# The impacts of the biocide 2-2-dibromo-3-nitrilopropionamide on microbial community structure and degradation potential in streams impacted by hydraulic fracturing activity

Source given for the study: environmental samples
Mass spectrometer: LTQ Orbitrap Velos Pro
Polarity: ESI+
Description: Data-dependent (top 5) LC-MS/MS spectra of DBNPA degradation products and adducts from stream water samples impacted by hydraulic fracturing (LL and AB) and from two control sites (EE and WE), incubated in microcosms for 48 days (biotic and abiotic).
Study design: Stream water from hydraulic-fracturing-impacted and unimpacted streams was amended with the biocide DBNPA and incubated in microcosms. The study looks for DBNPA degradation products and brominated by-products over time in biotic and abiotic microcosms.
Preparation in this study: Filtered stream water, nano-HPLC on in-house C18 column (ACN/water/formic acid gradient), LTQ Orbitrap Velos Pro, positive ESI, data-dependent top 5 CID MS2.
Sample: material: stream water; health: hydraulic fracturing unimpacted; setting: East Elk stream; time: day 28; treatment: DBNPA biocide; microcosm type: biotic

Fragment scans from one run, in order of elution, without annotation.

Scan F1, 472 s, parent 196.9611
180.040 / 128
179.118 / 999
177.920 / 50
168.919 / 39
158.964 / 31
152.071 / 585
140.953 / 36
138.034 / 31
120.024 / 396

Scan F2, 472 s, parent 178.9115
178.911 / 999
169.906 / 44
160.941 / 5
151.123 / 10
138.034 / 9
137.083 / 6
136.076 / 13
134.060 / 7
120.024 / 122

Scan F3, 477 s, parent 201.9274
201.927 / 999
192.922 / 238
191.925 / 11
184.940 / 7
184.076 / 16
174.033 / 8
158.963 / 11
156.948 / 9
138.034 / 8
129.982 / 40
120.024 / 85
109.048 / 9
108.044 / 172

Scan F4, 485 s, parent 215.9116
215.912 / 157
198.956 / 50
198.055 / 224
197.935 / 58
197.901 / 297
197.855 / 79
196.930 / 60
190.040 / 169
188.090 / 134
188.071 / 370
187.087 / 584
185.084 / 142
173.926 / 52
172.030 / 961
171.930 / 117
145.019 / 57
144.035 / 89
120.024 / 999

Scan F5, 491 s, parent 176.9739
176.972 / 42
162.952 / 38
158.974 / 48
158.961 / 58
158.951 / 143
153.947 / 94
149.039 / 49
149.023 / 74
149.014 / 197
144.941 / 31
138.034 / 30
131.003 / 60
121.101 / 52
120.024 / 999

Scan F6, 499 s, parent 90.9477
88.004 / 996
83.997 / 320
82.875 / 181
78.999 / 999
72.937 / 459
70.082 / 173
61.949 / 155

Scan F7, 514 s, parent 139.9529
138.034 / 46
127.958 / 34
126.968 / 91
122.926 / 138
122.071 / 31
121.972 / 44
120.024 / 999
119.951 / 30
116.972 / 58
113.071 / 31
111.968 / 36
108.003 / 79
98.998 / 49
98.961 / 239
95.973 / 78
58.029 / 33

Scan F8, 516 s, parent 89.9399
88.004 / 728
87.004 / 478
86.022 / 156
83.997 / 487
82.996 / 810
78.999 / 901
77.999 / 999
72.081 / 190
66.014 / 139
64.978 / 166
59.899 / 152
57.928 / 190

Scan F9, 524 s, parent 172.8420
163.029 / 37
155.070 / 818
154.969 / 60
154.861 / 161
149.998 / 35
149.961 / 33
145.019 / 61
131.950 / 141
129.024 / 235
120.024 / 999
111.044 / 192

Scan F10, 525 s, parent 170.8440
154.050 / 87
152.904 / 686
152.863 / 135
151.896 / 84
120.024 / 999

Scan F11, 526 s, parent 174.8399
157.101 / 58
157.024 / 30
156.970 / 57
156.963 / 41
156.863 / 39
156.074 / 45
152.949 / 57
143.944 / 35
133.101 / 31
131.020 / 100
130.967 / 47
120.024 / 999
101.035 / 39

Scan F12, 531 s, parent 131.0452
120.024 / 999
112.956 / 739
88.076 / 38

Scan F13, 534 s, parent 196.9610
181.042 / 31
180.910 / 80
180.040 / 481
178.087 / 33
177.920 / 81
170.914 / 55
170.022 / 55
169.906 / 38
168.919 / 118
158.963 / 68
154.061 / 58
153.078 / 61
153.074 / 37
152.071 / 125
138.034 / 36
137.035 / 37
120.024 / 999
98.984 / 313

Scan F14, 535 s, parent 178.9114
178.911 / 999
169.906 / 58
161.096 / 6
160.941 / 5
160.900 / 6
148.957 / 5
147.958 / 15
146.958 / 5
138.953 / 9
120.024 / 63

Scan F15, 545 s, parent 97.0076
97.008 / 112
78.997 / 999

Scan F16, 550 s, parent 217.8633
199.853 / 999
199.097 / 99
173.081 / 53
155.070 / 260
138.945 / 59
136.947 / 49
120.024 / 190

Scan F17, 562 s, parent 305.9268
303.344 / 424
296.363 / 36
294.839 / 48
294.339 / 999
287.827 / 192
286.883 / 334
285.834 / 50
285.333 / 639
282.839 / 93
277.842 / 61
264.829 / 97
261.888 / 51
120.024 / 733

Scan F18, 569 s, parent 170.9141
170.914 / 999
154.050 / 37
152.904 / 148
152.863 / 43
151.896 / 12
147.125 / 8
142.953 / 9
128.891 / 8
120.024 / 212
108.084 / 8
93.105 / 9
92.080 / 8
80.972 / 8
79.100 / 9

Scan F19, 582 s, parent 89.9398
88.004 / 999
87.004 / 320
83.997 / 441
82.996 / 309
78.999 / 969
77.999 / 616
76.041 / 191
73.021 / 165
72.044 / 295
70.037 / 164
50.999 / 194

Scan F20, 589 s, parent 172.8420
155.070 / 999
154.968 / 42
154.861 / 222
149.961 / 56
145.019 / 56
142.967 / 47
131.987 / 37
131.950 / 133
129.024 / 171
126.971 / 37
120.024 / 885
111.044 / 295
87.092 / 94
83.049 / 54

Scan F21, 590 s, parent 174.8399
157.101 / 68
156.963 / 96
156.074 / 68
152.949 / 68
147.117 / 36
131.019 / 101
130.966 / 54
120.024 / 999
115.943 / 36
101.034 / 36

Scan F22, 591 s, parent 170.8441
169.098 / 39
154.111 / 34
154.050 / 45
152.904 / 999
152.863 / 127
151.896 / 121
124.156 / 37
120.024 / 979
93.966 / 33
85.118 / 39

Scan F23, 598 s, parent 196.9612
180.910 / 63
180.040 / 627
178.910 / 49
178.086 / 35
177.920 / 107
170.933 / 41
170.914 / 86
169.906 / 68
168.919 / 116
158.963 / 69
154.061 / 69
153.075 / 58
152.071 / 154
150.091 / 45
140.953 / 49
137.035 / 46
120.024 / 999
98.984 / 405

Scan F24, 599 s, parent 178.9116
178.911 / 999
174.904 / 6
169.906 / 56
161.096 / 6
160.959 / 5
160.900 / 7
148.957 / 5
147.958 / 13
138.953 / 8
123.958 / 6
120.024 / 59
119.086 / 5

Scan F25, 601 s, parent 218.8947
218.895 / 999
214.887 / 17
214.877 / 8
213.892 / 6
209.889 / 101
208.901 / 6
200.920 / 79
200.884 / 6
200.856 / 5
199.853 / 29
177.880 / 12
156.074 / 8
138.945 / 15
136.947 / 18
135.939 / 5
120.024 / 99
107.944 / 5

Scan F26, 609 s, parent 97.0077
97.008 / 128
78.997 / 999

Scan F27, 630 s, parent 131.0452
120.024 / 892
112.956 / 999
89.940 / 44

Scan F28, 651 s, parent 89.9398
88.004 / 999
87.004 / 289
86.981 / 206
83.997 / 335
82.996 / 346
78.999 / 772
77.999 / 522
68.946 / 183

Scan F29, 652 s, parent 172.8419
155.070 / 999
154.861 / 161
149.961 / 43
145.019 / 50
131.951 / 119
131.086 / 31
129.024 / 95
120.024 / 427
111.044 / 232
101.060 / 31

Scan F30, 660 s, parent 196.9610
180.929 / 64
180.910 / 63
180.040 / 704
177.920 / 62
172.915 / 42
170.914 / 93
170.023 / 39
169.906 / 59
168.919 / 170
154.061 / 85
141.091 / 46
137.035 / 54
136.051 / 37
120.024 / 999
98.984 / 440

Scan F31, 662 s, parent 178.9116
178.912 / 999
169.906 / 52
161.096 / 12
161.060 / 9
160.971 / 5
160.959 / 5
160.941 / 6
160.900 / 7
147.959 / 9
138.953 / 6
121.065 / 6
120.024 / 46
119.086 / 7
107.945 / 6

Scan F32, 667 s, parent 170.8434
157.205 / 34
154.050 / 158
152.903 / 999
152.863 / 314
151.895 / 120
142.969 / 40
126.022 / 38
124.836 / 37
121.833 / 41
120.024 / 798
119.951 / 45
114.938 / 42
76.889 / 34
70.906 / 36
69.030 / 38

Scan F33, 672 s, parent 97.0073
97.008 / 142
78.997 / 999
60.987 / 35

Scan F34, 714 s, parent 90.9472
89.002 / 228
88.004 / 627
83.997 / 503
80.972 / 200
78.999 / 999
72.937 / 219
65.025 / 136

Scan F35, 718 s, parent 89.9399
88.004 / 894
87.004 / 666
83.996 / 253
82.996 / 387
78.999 / 999
77.999 / 743
72.045 / 399

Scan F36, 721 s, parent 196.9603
180.910 / 58
180.040 / 963
179.107 / 45
178.909 / 81
177.920 / 50
170.914 / 52
169.906 / 42
168.919 / 201
158.964 / 61
154.061 / 72
140.952 / 69
138.034 / 39
137.035 / 86
136.051 / 49
120.024 / 999
117.900 / 39
98.984 / 729
56.978 / 40

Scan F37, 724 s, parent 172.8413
155.070 / 999
154.861 / 108
149.961 / 39
131.951 / 130
129.024 / 56
120.024 / 380
111.044 / 317
83.049 / 36

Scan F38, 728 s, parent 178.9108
178.912 / 999
169.906 / 44
161.096 / 14
161.060 / 7
160.971 / 11
160.959 / 6
147.958 / 12
138.953 / 6
120.024 / 53
119.085 / 6

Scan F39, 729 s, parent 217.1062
199.853 / 66
138.945 / 991
137.937 / 246
136.947 / 999
135.939 / 254
120.024 / 61
109.942 / 284
107.944 / 293

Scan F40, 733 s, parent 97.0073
97.008 / 154
78.997 / 999
60.986 / 32

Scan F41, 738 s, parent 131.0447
120.024 / 658
119.951 / 38
112.956 / 999
98.048 / 35

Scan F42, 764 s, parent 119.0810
116.893 / 195
100.932 / 351
91.054 / 777
90.970 / 198
90.918 / 192
76.895 / 189
74.953 / 999

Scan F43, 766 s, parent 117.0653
108.865 / 86
103.990 / 82
100.076 / 999
74.096 / 448
69.957 / 80

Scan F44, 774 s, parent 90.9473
88.004 / 999
83.996 / 372
78.999 / 701
74.961 / 145
58.933 / 141
54.914 / 165
50.019 / 131

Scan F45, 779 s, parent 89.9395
88.004 / 882
87.004 / 490
83.997 / 412
82.997 / 580
82.960 / 176
78.999 / 938
77.999 / 999
72.044 / 226

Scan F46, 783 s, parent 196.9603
180.928 / 74
180.909 / 130
180.040 / 999
179.106 / 73
178.922 / 58
178.909 / 115
170.932 / 82
170.914 / 183
169.907 / 127
168.919 / 259
154.061 / 105
153.070 / 64
141.091 / 115
137.035 / 80
136.051 / 67
120.024 / 803
119.951 / 67
98.984 / 737

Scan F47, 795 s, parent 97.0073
97.008 / 104
78.997 / 999

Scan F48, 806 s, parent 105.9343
105.935 / 139
98.000 / 130
87.944 / 999
83.964 / 131
73.945 / 214
68.966 / 166
68.909 / 160
56.040 / 132

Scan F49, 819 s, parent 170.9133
170.914 / 999
154.050 / 38
152.903 / 136
152.863 / 25
143.975 / 7
129.959 / 8
120.024 / 120
119.975 / 6
89.071 / 6
63.926 / 6
55.036 / 6

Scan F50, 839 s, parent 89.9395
88.004 / 928
87.004 / 466
83.997 / 572
82.996 / 562
78.999 / 663
77.999 / 999
64.076 / 193
57.056 / 171

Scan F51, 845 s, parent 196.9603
187.917 / 47
184.911 / 44
180.928 / 51
180.910 / 89
180.040 / 999
179.108 / 52
177.920 / 61
170.932 / 72
170.914 / 72
169.906 / 109
168.919 / 240
154.061 / 80
141.091 / 67
137.035 / 117
136.051 / 63
132.068 / 43
120.024 / 727
98.984 / 543

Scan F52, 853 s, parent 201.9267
201.928 / 999
192.922 / 233
191.925 / 9
184.941 / 11
184.076 / 8
147.993 / 7
129.982 / 74
120.024 / 33
108.044 / 102
86.977 / 8

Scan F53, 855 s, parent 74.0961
66.115 / 999
63.844 / 878
62.858 / 794
61.871 / 875
61.604 / 942
61.443 / 901
59.351 / 783
59.242 / 878
58.341 / 702
57.505 / 729
54.428 / 690
52.871 / 758
52.253 / 743
51.990 / 751
51.912 / 714
51.680 / 749
51.121 / 720
50.317 / 707

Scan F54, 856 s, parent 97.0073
97.008 / 134
78.997 / 999
72.955 / 31

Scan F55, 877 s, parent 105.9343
101.556 / 382
98.673 / 161
95.192 / 167
93.217 / 171
92.561 / 152
90.572 / 156
89.783 / 171
89.342 / 166
87.944 / 999
80.946 / 170
80.525 / 159
77.332 / 156
73.945 / 223
71.163 / 158
69.577 / 149
51.708 / 155
50.382 / 143

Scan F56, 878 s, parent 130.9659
130.966 / 604
120.024 / 305
112.956 / 999
89.940 / 50

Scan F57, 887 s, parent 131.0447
120.023 / 422
112.956 / 999

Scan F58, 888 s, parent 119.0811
107.091 / 170
100.932 / 677
91.054 / 619
83.966 / 133
77.965 / 143
74.953 / 999
72.028 / 147
58.997 / 140
50.949 / 163

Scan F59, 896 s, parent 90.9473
89.002 / 280
88.004 / 680
79.996 / 377
78.999 / 999
72.937 / 286
71.089 / 193
65.988 / 186
57.968 / 194

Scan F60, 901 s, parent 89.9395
88.004 / 988
87.004 / 791
83.996 / 411
82.997 / 669
78.999 / 999
77.999 / 939
72.044 / 390
65.042 / 253
60.032 / 221

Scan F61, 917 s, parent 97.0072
97.008 / 128
78.997 / 999

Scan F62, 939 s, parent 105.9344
96.085 / 98
87.944 / 999
83.093 / 107
73.945 / 267
66.087 / 109

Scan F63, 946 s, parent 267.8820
251.968 / 95
250.968 / 517
249.872 / 77
244.933 / 136
239.846 / 72
226.923 / 85
225.943 / 194
225.160 / 75
223.954 / 82
222.034 / 86
221.975 / 72
214.256 / 68
197.925 / 167
188.942 / 176
187.935 / 134
136.062 / 725
122.892 / 67
120.024 / 999

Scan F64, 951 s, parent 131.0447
120.024 / 291
112.956 / 999

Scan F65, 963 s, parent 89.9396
88.004 / 807
87.004 / 424
83.997 / 609
82.997 / 936
78.999 / 999
77.999 / 845
72.044 / 271
53.023 / 210

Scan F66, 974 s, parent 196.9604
180.928 / 121
180.910 / 79
180.040 / 999
178.909 / 85
178.086 / 121
170.933 / 143
170.914 / 156
170.114 / 53
169.906 / 137
168.919 / 189
154.061 / 138
147.188 / 50
137.035 / 118
136.051 / 58
120.024 / 553
101.127 / 46
98.984 / 391
60.077 / 46

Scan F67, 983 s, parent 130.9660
130.966 / 506
120.024 / 199
112.956 / 999

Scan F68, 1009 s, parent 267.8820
264.869 / 51
251.968 / 45
250.968 / 205
250.913 / 37
249.862 / 34
225.944 / 83
223.953 / 50
222.033 / 53
221.974 / 36
188.942 / 78
187.958 / 37
186.949 / 44
145.147 / 33
136.062 / 999
120.024 / 486
119.975 / 38
119.951 / 38
115.963 / 38

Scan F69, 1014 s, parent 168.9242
168.925 / 427
158.963 / 51
151.896 / 53
151.111 / 31
151.075 / 99
140.953 / 65
139.953 / 51
127.039 / 99
125.974 / 999
123.080 / 39
120.024 / 326
109.065 / 31
86.060 / 38

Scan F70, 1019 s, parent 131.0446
120.024 / 256
112.956 / 999
89.940 / 46

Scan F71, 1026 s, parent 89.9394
88.004 / 499
87.004 / 558
83.997 / 427
83.907 / 163
82.996 / 757
80.007 / 159
78.999 / 999
77.999 / 889
72.081 / 370
54.974 / 182
50.998 / 195

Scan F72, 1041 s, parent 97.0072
97.008 / 132
78.997 / 999

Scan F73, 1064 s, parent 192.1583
175.152 / 962
174.149 / 344
165.018 / 146
157.142 / 102
156.138 / 46
138.034 / 57
120.024 / 999

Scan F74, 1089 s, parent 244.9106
227.884 / 84
227.176 / 64
209.165 / 84
165.992 / 999
163.994 / 920
85.076 / 166
